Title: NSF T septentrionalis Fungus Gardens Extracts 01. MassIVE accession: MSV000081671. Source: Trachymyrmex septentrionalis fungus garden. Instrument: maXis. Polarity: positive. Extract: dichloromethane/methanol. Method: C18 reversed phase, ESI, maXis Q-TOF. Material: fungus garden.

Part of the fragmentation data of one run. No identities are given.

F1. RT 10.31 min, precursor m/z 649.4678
175.0433 / 7, 177.0867 / 5, 190.1215 / 4, 211.0657 / 6, 213.0766 / 14, 214.0804 / 7, 235.1339 / 8, 258.1455 / 6, 263.1281 / 4, 276.1587 / 5, 304.1486 / 12, 319.2461 / 4, 332.1546 / 5, 337.2742 / 6, 350.1532 / 5, 378.2276 / 12, 396.3074 / 4, 425.2141 / 12, 475.3009 / 8, 535.3311 / 13, 536.3271 / 6, 537.3375 / 43, 538.3466 / 13, 587.4785 / 6, 589.4486 / 10, 599.4993 / 9, 647.4450 / 52, 649.4623 / 100

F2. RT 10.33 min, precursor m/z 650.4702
190.1230 / 9, 209.1207 / 7, 214.0746 / 8, 230.1535 / 7, 231.1160 / 11, 277.2178 / 8, 316.1402 / 8, 318.2177 / 10, 325.1973 / 7, 350.1651 / 10, 365.1900 / 9, 379.2305 / 8, 406.2253 / 14, 425.2231 / 24, 477.3116 / 11, 481.1984 / 7, 535.3240 / 11, 536.3167 / 7, 537.3421 / 51, 538.3383 / 11, 539.3579 / 8, 539.5159 / 7, 589.4446 / 12, 617.3906 / 8, 647.4476 / 42, 648.4520 / 43, 648.6448 / 11, 650.4689 / 100

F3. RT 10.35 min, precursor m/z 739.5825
173.1430 / 9, 197.1344 / 5, 207.1416 / 9, 218.1574 / 10, 232.1296 / 5, 234.1493 / 15, 244.1168 / 8, 245.1351 / 7, 255.2109 / 5, 262.1425 / 21, 269.1054 / 8, 278.1491 / 8, 280.1549 / 16, 288.1250 / 5, 290.1362 / 31, 306.1364 / 29, 307.1475 / 5, 308.1499 / 100, 309.1562 / 19, 310.1557 / 5, 318.1664 / 6, 324.1400 / 6, 551.5006 / 12, 599.5129 / 6, 610.3110 / 6, 736.4735 / 6, 737.4586 / 5, 737.5164 / 9

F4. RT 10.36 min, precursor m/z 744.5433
207.0952 / 6, 217.1418 / 6, 251.0915 / 10, 253.1111 / 7, 264.1509 / 6, 264.2704 / 16, 269.1046 / 7, 271.1177 / 5, 281.1797 / 5, 288.1279 / 4, 308.1499 / 13, 308.3658 / 4, 309.1509 / 6, 333.3071 / 4, 382.2141 / 5, 546.5172 / 7, 551.4927 / 4, 572.3951 / 5, 630.3912 / 5, 632.4128 / 8, 684.5211 / 12, 685.5172 / 7, 687.4737 / 4, 688.5138 / 7, 741.3903 / 21, 742.4034 / 27, 742.5234 / 19, 744.5355 / 100

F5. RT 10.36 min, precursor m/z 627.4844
177.0539 / 13, 177.0919 / 30, 193.0507 / 26, 193.1209 / 14, 194.0532 / 24, 196.0778 / 15, 203.1050 / 15, 203.1320 / 13, 204.1023 / 14, 211.0607 / 20, 213.0461 / 16, 213.0767 / 100, 215.0791 / 13, 229.1186 / 13, 240.2497 / 14, 246.1848 / 16, 312.2550 / 17, 313.2696 / 28, 317.2047 / 20, 336.2551 / 14, 341.0176 / 16, 356.0699 / 25, 373.2449 / 31, 377.3235 / 36, 411.3591 / 13, 429.3356 / 15, 590.4987 / 20, 624.3768 / 16

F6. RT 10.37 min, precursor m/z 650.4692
195.0608 / 15, 213.0771 / 35, 214.0788 / 8, 231.0872 / 19, 261.2357 / 8, 262.2564 / 11, 286.1460 / 8, 293.2103 / 8, 297.2638 / 11, 301.2203 / 9, 303.2384 / 9, 322.1548 / 9, 423.1965 / 12, 425.2056 / 8, 477.3143 / 18, 478.3153 / 9, 535.3206 / 30, 536.3297 / 19, 537.3401 / 28, 538.3593 / 9, 589.4420 / 75, 590.4540 / 25, 634.5665 / 11, 635.5797 / 8, 647.4531 / 76, 647.6238 / 12, 648.4515 / 58, 650.4683 / 100

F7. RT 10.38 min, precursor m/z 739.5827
234.1476 / 4, 244.1348 / 8, 262.1473 / 7, 280.1510 / 7, 288.1256 / 8, 290.1390 / 10, 306.1314 / 6, 308.1493 / 100, 309.1519 / 12

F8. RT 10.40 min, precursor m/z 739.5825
216.1372 / 6, 234.1476 / 4, 244.1334 / 7, 262.1446 / 12, 280.1551 / 8, 290.1381 / 16, 306.1306 / 9, 308.1483 / 100, 309.1512 / 22, 326.1582 / 5

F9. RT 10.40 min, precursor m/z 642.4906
176.1230 / 5, 183.0717 / 6, 193.0496 / 16, 195.0641 / 5, 196.0684 / 5, 202.0663 / 5, 205.2033 / 5, 209.0793 / 4, 211.0616 / 100, 212.0653 / 9, 213.0755 / 63, 214.0750 / 6, 229.0685 / 10, 255.2066 / 10, 270.2199 / 5, 299.2480 / 5, 308.2926 / 54, 309.2964 / 17, 310.2988 / 6, 313.2706 / 10, 343.1982 / 5, 391.2827 / 7, 475.2822 / 18, 532.3609 / 5, 622.3774 / 5, 639.6714 / 4, 640.3737 / 6, 640.4346 / 10

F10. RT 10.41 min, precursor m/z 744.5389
207.1002 / 2, 225.1129 / 2, 244.1313 / 2, 251.0921 / 5, 253.1094 / 11, 280.1526 / 2, 281.1576 / 3, 290.1377 / 4, 305.1732 / 2, 306.1318 / 2, 308.1494 / 15, 309.1497 / 7, 383.2455 / 1, 489.3146 / 1, 572.4028 / 5, 573.3929 / 2, 573.4900 / 2, 575.3488 / 2, 630.4031 / 2, 632.4156 / 6, 633.4242 / 2, 682.4993 / 2, 684.5190 / 13, 685.5226 / 4, 741.4273 / 2, 742.4057 / 7, 742.5242 / 7, 744.5374 / 100

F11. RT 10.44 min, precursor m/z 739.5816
234.1511 / 5, 244.1328 / 14, 251.0911 / 13, 262.1439 / 14, 280.1544 / 13, 288.1237 / 11, 290.1397 / 11, 306.1344 / 10, 308.1488 / 100, 309.1523 / 16, 326.1581 / 11, 737.4744 / 54

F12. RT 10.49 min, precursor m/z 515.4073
483.3808 / 82, 484.3832 / 27, 485.3904 / 6, 515.4073 / 100

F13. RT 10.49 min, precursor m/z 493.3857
185.0425 / 6, 203.1794 / 5, 224.1270 / 5, 251.0622 / 5, 253.0416 / 5, 269.1369 / 9, 270.1357 / 7, 280.1344 / 5, 339.2080 / 10, 343.1536 / 4, 381.2620 / 100, 382.2624 / 28, 382.3479 / 8, 388.1905 / 5, 433.2524 / 5, 449.3816 / 6, 462.3320 / 6, 476.3288 / 5, 490.4374 / 10, 491.4417 / 9, 491.4981 / 5, 493.3891 / 80

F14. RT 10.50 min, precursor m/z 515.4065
483.3800 / 84, 484.3849 / 27, 485.3867 / 5, 515.4056 / 100

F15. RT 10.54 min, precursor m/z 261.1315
197.1772 / 4, 207.1219 / 12, 245.1103 / 5, 261.1299 / 100

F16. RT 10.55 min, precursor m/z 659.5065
209.0806 / 6, 215.1040 / 4, 225.0836 / 9, 227.0899 / 17, 228.0961 / 5, 249.0746 / 4, 251.0908 / 5, 251.2006 / 6, 264.1268 / 5, 275.1990 / 3, 291.1917 / 4, 313.2751 / 7, 329.2420 / 3, 335.2241 / 4, 349.3647 / 3, 431.3674 / 4, 434.2531 / 4, 467.3838 / 4, 545.3897 / 5, 546.3745 / 57, 547.3723 / 18, 549.3740 / 3, 592.4750 / 3, 610.4871 / 3, 631.4825 / 3, 656.4745 / 11, 657.5010 / 15, 659.5056 / 100

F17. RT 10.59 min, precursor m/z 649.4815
190.1269 / 8, 191.0981 / 3, 203.1434 / 2, 204.1094 / 3, 219.1615 / 2, 234.1118 / 7, 236.1255 / 3, 253.1451 / 2, 262.1075 / 16, 262.2516 / 6, 263.1081 / 4, 264.1175 / 9, 277.2231 / 3, 281.1226 / 3, 282.1406 / 7, 289.1579 / 2, 338.3421 / 3, 364.3640 / 2, 417.3309 / 2, 455.3474 / 2, 462.2350 / 3, 468.3548 / 17, 631.3898 / 2, 633.4894 / 3, 647.4795 / 7, 647.5469 / 3, 647.6210 / 3, 649.4784 / 100

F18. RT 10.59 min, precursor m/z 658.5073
173.0679 / 6, 179.0776 / 8, 194.0801 / 6, 207.0668 / 5, 241.0718 / 7, 264.1248 / 7, 266.1591 / 8, 267.0856 / 9, 269.1032 / 12, 274.1649 / 5, 287.1143 / 5, 298.1700 / 6, 316.2184 / 6, 325.3096 / 6, 346.2724 / 7, 362.3463 / 5, 363.2121 / 7, 378.1848 / 6, 416.2500 / 6, 544.3622 / 10, 545.3660 / 8, 546.3763 / 26, 547.3744 / 7, 563.4818 / 10, 637.4922 / 5, 656.4837 / 65, 656.6136 / 6, 658.5023 / 100

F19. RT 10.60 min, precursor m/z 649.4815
190.1255 / 7, 192.1375 / 5, 193.1429 / 6, 211.0867 / 5, 216.1040 / 7, 223.1481 / 4, 233.1739 / 7, 243.1323 / 4, 245.0812 / 4, 255.1533 / 6, 262.1059 / 22, 264.1243 / 12, 267.1689 / 5, 276.2468 / 6, 295.2573 / 5, 296.1234 / 5, 325.3038 / 5, 461.9669 / 5, 468.3561 / 11, 469.3625 / 7, 509.3657 / 5, 519.2975 / 4, 536.3178 / 4, 617.4553 / 5, 631.4805 / 5, 632.5635 / 4, 647.4648 / 14, 649.4769 / 100

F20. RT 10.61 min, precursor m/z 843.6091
182.1926 / 6, 215.1752 / 5, 217.1051 / 12, 239.2340 / 6, 276.2359 / 4, 305.1655 / 5, 317.1241 / 5, 323.1193 / 7, 335.2246 / 8, 336.2209 / 5, 339.1107 / 5, 383.2854 / 7, 396.2650 / 5, 448.2938 / 5, 449.2957 / 5, 503.3448 / 8, 567.4341 / 5, 613.4818 / 5, 731.4886 / 8, 761.5958 / 6, 762.6167 / 7, 783.5903 / 15, 784.5947 / 12, 786.5991 / 6, 822.6398 / 5, 840.5475 / 4, 841.6068 / 5, 843.6044 / 100

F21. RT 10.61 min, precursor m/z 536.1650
225.0435 / 10, 226.1721 / 9, 227.0382 / 7, 239.0953 / 17, 253.2003 / 9, 255.2473 / 6, 265.0194 / 7, 281.0489 / 20, 281.3118 / 8, 282.0502 / 10, 282.2734 / 18, 283.0225 / 7, 299.0600 / 100, 299.3096 / 11, 300.0611 / 25, 301.0601 / 28, 302.0612 / 7, 326.9680 / 14, 336.3232 / 8, 341.0466 / 8, 344.9785 / 12, 357.3539 / 6, 358.2993 / 7, 359.0219 / 9, 360.0211 / 7, 365.1464 / 7, 366.1641 / 9, 415.0279 / 9

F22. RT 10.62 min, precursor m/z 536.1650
187.1446 / 12, 191.0024 / 17, 195.0421 / 13, 223.0574 / 23, 227.1720 / 12, 230.2075 / 13, 239.0981 / 20, 255.2564 / 12, 262.2544 / 12, 271.2753 / 12, 272.2111 / 13, 281.0502 / 53, 282.2737 / 53, 283.0481 / 17, 285.0154 / 13, 298.2994 / 12, 299.0596 / 100, 300.0645 / 49, 300.2571 / 11, 326.9617 / 23, 345.9886 / 17, 346.9787 / 17, 359.0222 / 21, 415.0417 / 11, 487.4856 / 11, 517.4918 / 11, 522.1919 / 11, 533.4630 / 14

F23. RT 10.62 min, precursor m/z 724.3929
191.1897 / 4, 199.1478 / 3, 200.0865 / 4, 201.1419 / 6, 213.0490 / 4, 233.1797 / 4, 235.1286 / 6, 244.1087 / 6, 247.1655 / 4, 280.1559 / 5, 289.0997 / 5, 295.2401 / 5, 297.1699 / 5, 312.2050 / 4, 366.1553 / 3, 371.2397 / 6, 400.3047 / 4, 470.3501 / 5, 495.3281 / 4, 551.3237 / 7, 666.5157 / 13, 690.9928 / 4, 694.4551 / 4, 720.5568 / 3, 721.5450 / 9, 721.5863 / 4, 722.6403 / 4, 724.3914 / 100

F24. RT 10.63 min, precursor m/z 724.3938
192.1108 / 3, 228.0837 / 4, 243.1127 / 3, 243.1738 / 4, 244.1154 / 5, 250.1405 / 4, 255.1505 / 3, 278.1990 / 5, 309.1327 / 3, 317.1458 / 4, 327.2783 / 3, 330.1950 / 4, 371.2438 / 4, 385.3226 / 3, 394.3182 / 3, 395.3220 / 4, 400.9868 / 3, 409.3745 / 3, 442.2776 / 3, 494.2520 / 3, 495.2674 / 4, 535.3654 / 3, 552.5050 / 3, 554.4107 / 7, 593.1309 / 3, 607.3837 / 3, 720.5505 / 4, 724.3931 / 100

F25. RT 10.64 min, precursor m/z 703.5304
177.0898 / 100, 189.1643 / 12, 193.1242 / 26, 218.1127 / 10, 265.1258 / 10, 265.1792 / 78, 266.1791 / 23, 266.2061 / 10, 275.2014 / 11, 337.2341 / 74, 338.2354 / 16, 355.0698 / 27, 377.3199 / 31, 407.3260 / 15, 425.3232 / 13, 426.3373 / 10, 482.2955 / 8, 498.3810 / 9, 499.3949 / 10, 548.3949 / 18, 589.5269 / 10, 594.4003 / 19, 595.3906 / 9, 684.6427 / 8, 700.3889 / 16, 701.3969 / 31, 701.4855 / 9, 701.5355 / 11

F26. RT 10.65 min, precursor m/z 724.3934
228.0910 / 4, 243.0683 / 4, 245.1270 / 4, 250.2472 / 4, 269.1855 / 3, 270.1069 / 3, 311.2125 / 4, 312.2130 / 3, 327.3097 / 4, 338.2180 / 3, 353.1339 / 4, 364.1557 / 4, 377.3295 / 4, 401.6739 / 4, 423.3637 / 8, 424.2779 / 3, 435.2770 / 4, 450.3903 / 3, 526.5106 / 4, 551.5034 / 7, 564.5121 / 4, 598.4830 / 3, 688.6172 / 3, 690.4803 / 4, 692.4677 / 4, 721.4912 / 3, 722.5389 / 4, 724.3939 / 100

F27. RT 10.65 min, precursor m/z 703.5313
177.0904 / 100, 193.1185 / 31, 201.0944 / 12, 207.0735 / 16, 253.2594 / 13, 265.1788 / 77, 282.2882 / 15, 291.1150 / 13, 299.0588 / 32, 300.2877 / 21, 318.3007 / 17, 337.2393 / 34, 338.2400 / 23, 355.0681 / 31, 355.2564 / 15, 359.0207 / 21, 395.3654 / 16, 397.3579 / 12, 477.3716 / 13, 550.4117 / 21, 594.3960 / 17, 595.4097 / 17, 605.5389 / 13, 620.4118 / 12, 683.6345 / 18, 700.3867 / 50, 700.5225 / 26, 700.6222 / 16

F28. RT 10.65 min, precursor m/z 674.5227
177.0882 / 100, 178.0899 / 13, 193.1189 / 35, 194.1238 / 7, 264.2670 / 4, 265.1770 / 28, 266.1827 / 6, 319.2964 / 5, 337.2343 / 57, 338.2399 / 20, 353.2648 / 6, 425.3196 / 9, 497.3845 / 10, 498.3953 / 4, 576.4987 / 4, 654.6537 / 5, 671.5139 / 6, 672.4583 / 5

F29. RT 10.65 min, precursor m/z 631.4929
179.1437 / 11, 184.0801 / 13, 199.1124 / 12, 211.1328 / 11, 221.1887 / 11, 223.0780 / 9, 239.1350 / 13, 259.1328 / 9, 262.2213 / 9, 275.2043 / 14, 277.1400 / 9, 283.0354 / 11, 313.2835 / 9, 319.2298 / 40, 320.2298 / 16, 330.2846 / 11, 355.0701 / 10, 357.0612 / 9, 375.2678 / 9, 462.2532 / 18, 463.2641 / 10, 506.4253 / 9, 598.5110 / 9, 614.5602 / 9, 628.5291 / 9, 628.5706 / 11, 629.5201 / 10, 631.4925 / 100

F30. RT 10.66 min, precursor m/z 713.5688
203.1812 / 3, 217.1932 / 3, 263.2373 / 4, 282.2691 / 3, 310.3263 / 3, 351.2018 / 3, 365.2657 / 5, 433.3200 / 6, 575.4811 / 3, 653.5491 / 20, 654.5462 / 5, 666.6503 / 3, 710.3797 / 53, 711.2927 / 3, 711.3830 / 68, 711.5630 / 8, 713.5652 / 100

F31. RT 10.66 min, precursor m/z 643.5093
175.0773 / 9, 177.0867 / 100, 181.1237 / 9, 193.1200 / 100, 201.1771 / 7, 203.1893 / 8, 237.1039 / 7, 251.1888 / 9, 286.1982 / 14, 289.2830 / 7, 337.2352 / 84, 338.2417 / 19, 349.3055 / 9, 353.2625 / 23, 365.1979 / 8, 377.3194 / 33, 378.3226 / 9, 405.3516 / 8, 409.3097 / 11, 444.3432 / 11, 497.3801 / 66, 498.3835 / 11, 624.5602 / 13, 625.4979 / 7, 640.5764 / 7, 641.4536 / 7, 641.4955 / 9, 641.5330 / 8

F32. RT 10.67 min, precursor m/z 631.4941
180.1200 / 18, 187.1445 / 9, 214.9290 / 12, 227.0343 / 10, 249.1184 / 15, 251.2393 / 9, 265.1908 / 11, 266.1964 / 9, 313.2853 / 17, 319.2275 / 19, 320.2277 / 15, 323.1260 / 13, 356.0709 / 11, 359.0201 / 19, 361.2173 / 12, 362.3417 / 14, 375.2568 / 11, 376.2597 / 16, 405.3422 / 10, 462.2436 / 23, 463.2525 / 18, 473.2738 / 11, 488.4114 / 10, 628.5526 / 12, 629.3527 / 11, 629.5016 / 26, 629.6023 / 10, 631.4890 / 100

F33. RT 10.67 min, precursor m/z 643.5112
177.0880 / 83, 177.1459 / 5, 178.0869 / 13, 193.1197 / 80, 194.1193 / 4, 207.1728 / 4, 240.1218 / 4, 266.1771 / 5, 289.2951 / 6, 337.2344 / 100, 338.2350 / 7, 353.2668 / 7, 363.2130 / 4, 365.1949 / 10, 377.3218 / 7, 443.3595 / 5, 497.3801 / 48, 498.3889 / 8, 499.3848 / 5, 625.5349 / 4, 641.4656 / 5, 641.5112 / 6

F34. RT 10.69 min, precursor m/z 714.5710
230.1124 / 5, 244.1087 / 5, 365.2658 / 5, 405.3543 / 5, 434.3199 / 5, 653.5466 / 8, 654.5511 / 10, 710.3776 / 5, 711.3811 / 37, 711.5339 / 4, 712.3901 / 100, 712.5452 / 8, 714.5668 / 51

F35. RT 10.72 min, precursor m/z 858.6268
206.1597 / 14, 222.0005 / 9, 231.1576 / 9, 237.1075 / 11, 247.1163 / 11, 293.1015 / 34, 309.0963 / 15, 310.0896 / 10, 311.1135 / 100, 312.1242 / 10, 314.1039 / 12, 347.1399 / 9, 359.1459 / 9, 365.1595 / 8, 367.1824 / 9, 368.1700 / 11, 376.1691 / 10, 386.1954 / 9, 391.2754 / 9, 396.2506 / 9, 463.2297 / 8, 496.3039 / 9, 503.2398 / 22, 551.2448 / 10, 581.2432 / 13, 828.4427 / 8, 837.6588 / 10, 856.5715 / 13

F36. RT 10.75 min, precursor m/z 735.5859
197.1152 / 8, 203.1753 / 9, 207.1221 / 8, 233.1272 / 6, 274.1829 / 7, 279.1372 / 14, 335.2643 / 7, 353.3155 / 7, 363.2651 / 6, 378.3325 / 8, 391.2589 / 100, 392.2636 / 15, 393.2974 / 8, 409.2647 / 30, 424.3792 / 8, 490.2687 / 6, 512.2915 / 7, 521.3953 / 29, 522.3926 / 8, 539.4050 / 10, 540.4100 / 7, 576.5033 / 6, 623.4545 / 7, 632.5471 / 6, 651.5233 / 18, 652.5354 / 17, 678.4715 / 6, 735.5925 / 18

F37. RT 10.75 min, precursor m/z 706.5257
205.1225 / 10, 209.1906 / 9, 247.1580 / 14, 247.2402 / 9, 288.1204 / 10, 344.1865 / 13, 349.3039 / 10, 355.0693 / 15, 357.0637 / 20, 362.1917 / 9, 370.3399 / 11, 392.3120 / 13, 408.1965 / 10, 414.2421 / 9, 437.3044 / 10, 437.3495 / 9, 449.3571 / 10, 474.3129 / 37, 475.3076 / 10, 483.2907 / 20, 530.3786 / 23, 548.4008 / 12, 551.4366 / 10, 576.3892 / 19, 586.4351 / 12, 587.4375 / 10, 594.4086 / 29, 706.5249 / 100

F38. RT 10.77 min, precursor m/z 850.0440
279.1335 / 8, 330.1277 / 7, 356.0719 / 7, 431.0811 / 8, 613.4905 / 8, 635.9667 / 7, 661.4965 / 8, 668.9578 / 4, 722.4948 / 9, 807.6978 / 5, 808.0010 / 100, 808.0929 / 11, 809.0251 / 21, 810.0061 / 5, 814.2720 / 4, 814.3347 / 7, 815.6559 / 5

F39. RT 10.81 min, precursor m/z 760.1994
184.0749 / 72, 210.9932 / 17, 224.0634 / 26, 225.0480 / 24, 230.0691 / 14, 239.1029 / 14, 267.0066 / 23, 268.9818 / 21, 281.0503 / 18, 285.0099 / 26, 297.0889 / 17, 299.0603 / 100, 300.0656 / 32, 303.0399 / 17, 355.0705 / 89, 356.0711 / 21, 357.0635 / 34, 359.0268 / 29, 429.0930 / 40, 430.0810 / 19, 432.3476 / 14, 475.2751 / 20, 482.3315 / 17, 645.4494 / 24, 694.4916 / 16, 730.5200 / 14, 757.5836 / 19, 758.5811 / 26

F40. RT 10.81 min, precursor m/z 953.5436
205.1216 / 9, 273.1752 / 9, 342.1697 / 8, 359.1760 / 7, 406.1885 / 10, 415.1639 / 14, 416.1800 / 8, 423.2214 / 12, 527.3011 / 7, 563.2287 / 100, 564.2295 / 24, 565.2234 / 10, 574.2142 / 9, 583.2512 / 12, 606.3811 / 15, 619.2903 / 70, 620.2950 / 15, 645.4389 / 9, 675.3549 / 62, 675.4727 / 9, 676.3572 / 37, 711.2670 / 8, 712.2966 / 11, 729.2967 / 13, 731.4241 / 41, 732.4120 / 15, 768.3474 / 8, 823.4097 / 9

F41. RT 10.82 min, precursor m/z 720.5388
197.1611 / 14, 216.1827 / 12, 219.1078 / 13, 234.1594 / 13, 244.2146 / 10, 247.1780 / 16, 249.1211 / 11, 278.1524 / 13, 294.1724 / 12, 297.1649 / 20, 299.0646 / 13, 310.2787 / 11, 338.3430 / 10, 407.2985 / 10, 407.3699 / 12, 423.3767 / 15, 452.2982 / 24, 463.3510 / 10, 465.6850 / 15, 483.2656 / 12, 495.2587 / 10, 497.2983 / 12, 548.3959 / 12, 564.4231 / 44, 565.4322 / 30, 590.4377 / 10, 608.4214 / 58, 720.5424 / 100

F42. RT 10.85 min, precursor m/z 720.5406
189.1301 / 5, 234.1544 / 4, 255.2037 / 4, 262.1526 / 5, 262.2233 / 3, 278.1370 / 8, 306.1302 / 4, 324.1439 / 6, 389.2635 / 4, 423.3577 / 4, 423.4314 / 3, 436.2739 / 7, 437.2610 / 5, 441.3412 / 4, 452.2965 / 8, 496.2829 / 11, 497.2907 / 9, 548.3947 / 10, 549.3870 / 7, 608.4147 / 39, 609.4191 / 17, 610.4147 / 4, 677.5107 / 3, 694.0373 / 3, 716.4322 / 4, 718.4429 / 3, 718.5692 / 5, 720.5400 / 100

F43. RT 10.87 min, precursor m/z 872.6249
261.2324 / 3, 284.0509 / 3, 325.1361 / 6, 331.2214 / 4, 334.1615 / 4, 341.1537 / 5, 362.1568 / 5, 363.1738 / 5, 364.1628 / 4, 371.1479 / 4, 377.1732 / 5, 377.2278 / 3, 380.1667 / 11, 454.3756 / 3, 493.3477 / 5, 533.2479 / 6, 534.2398 / 4, 593.2794 / 13, 594.2738 / 8, 595.2707 / 10, 595.3820 / 4, 611.4837 / 4, 760.4890 / 7, 761.4779 / 4, 812.5972 / 4, 813.5916 / 5, 870.6121 / 12, 872.6195 / 100

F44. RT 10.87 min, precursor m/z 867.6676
224.1400 / 10, 225.0761 / 12, 270.1505 / 19, 272.1660 / 15, 288.1558 / 11, 290.1716 / 20, 291.1795 / 12, 298.1362 / 15, 317.1577 / 18, 334.1668 / 25, 337.1684 / 10, 343.1233 / 11, 360.1458 / 85, 362.1609 / 100, 363.1659 / 12, 378.1566 / 35, 380.1648 / 81, 381.1686 / 10, 409.2214 / 10, 436.2299 / 25, 504.3001 / 12, 589.2032 / 11, 593.2841 / 22, 594.2743 / 10, 608.3032 / 12, 864.5812 / 13, 865.5858 / 10, 865.6476 / 11

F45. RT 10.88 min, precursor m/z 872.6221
191.1780 / 7, 289.1799 / 5, 297.2603 / 4, 316.1608 / 6, 325.1458 / 5, 338.2820 / 5, 352.1746 / 4, 362.1682 / 4, 363.1546 / 4, 379.0870 / 4, 413.3727 / 3, 467.3073 / 4, 533.2530 / 4, 534.2849 / 4, 536.2276 / 4, 559.3925 / 4, 565.4780 / 5, 592.2610 / 10, 593.2703 / 12, 594.2816 / 8, 595.2482 / 13, 623.4371 / 3, 810.5890 / 4, 812.5938 / 7, 813.6088 / 7, 829.6571 / 4, 870.6120 / 9, 872.6241 / 100

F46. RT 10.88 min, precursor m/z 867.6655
265.2514 / 10, 267.1722 / 9, 275.1686 / 13, 279.1243 / 9, 289.1086 / 8, 290.1858 / 11, 298.1408 / 11, 316.1590 / 14, 322.1163 / 15, 323.1076 / 9, 326.1376 / 9, 344.1489 / 26, 349.2583 / 9, 360.1437 / 21, 362.1609 / 100, 363.1674 / 26, 378.1641 / 17, 380.1733 / 70, 391.3245 / 10, 398.2066 / 9, 436.2343 / 41, 533.2510 / 11, 573.5182 / 9, 593.2757 / 32, 609.0795 / 9, 761.5825 / 10, 864.5862 / 18, 865.5942 / 10

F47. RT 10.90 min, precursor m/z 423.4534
234.0326 / 6, 270.0773 / 4, 276.1689 / 5, 340.3573 / 100, 341.3604 / 22, 342.3684 / 8, 390.4421 / 4

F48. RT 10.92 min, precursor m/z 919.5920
355.0738 / 3, 533.2695 / 2, 581.2768 / 13, 582.3072 / 2, 593.2708 / 5, 594.2672 / 2, 609.2855 / 5, 640.2836 / 21, 641.2944 / 53, 642.3013 / 17, 643.3053 / 6, 919.5964 / 100

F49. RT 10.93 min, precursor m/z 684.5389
177.0197 / 6, 195.0642 / 20, 203.1458 / 5, 211.0611 / 6, 217.0657 / 8, 217.1869 / 6, 219.2036 / 6, 221.0434 / 43, 223.1455 / 8, 239.0556 / 100, 240.0528 / 16, 253.0976 / 8, 255.1154 / 7, 257.0682 / 7, 270.2489 / 5, 295.1131 / 13, 301.2143 / 5, 314.2648 / 5, 341.1953 / 7, 364.3516 / 5, 382.2989 / 5, 384.3313 / 7, 417.3675 / 11, 488.3262 / 6, 492.2442 / 6, 608.3980 / 6, 682.6226 / 6, 684.5417 / 7

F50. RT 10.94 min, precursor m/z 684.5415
175.1505 / 4, 183.0698 / 4, 189.1635 / 4, 193.0503 / 10, 195.0677 / 8, 221.0442 / 35, 222.0458 / 7, 224.0610 / 5, 239.0555 / 100, 240.0561 / 4, 243.1057 / 4, 254.1391 / 4, 257.0647 / 7, 295.1198 / 13, 313.1212 / 4, 314.1334 / 9, 384.3309 / 8, 465.2486 / 5, 573.4708 / 4, 585.5010 / 4, 586.5076 / 6, 632.6099 / 5, 664.6211 / 7

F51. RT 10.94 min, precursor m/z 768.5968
194.0825 / 15, 201.0520 / 12, 232.1320 / 11, 233.1416 / 13, 238.0677 / 21, 266.1355 / 15, 278.0966 / 14, 278.1377 / 46, 283.0764 / 15, 294.1316 / 29, 312.1501 / 30, 318.1396 / 17, 322.1326 / 12, 340.2106 / 14, 350.1938 / 84, 351.1953 / 18, 368.2077 / 30, 391.2896 / 16, 396.2761 / 14, 407.3577 / 11, 424.2645 / 57, 425.2798 / 22, 442.2840 / 26, 443.2777 / 11, 480.3339 / 100, 481.3325 / 49, 519.3602 / 11, 555.4261 / 15
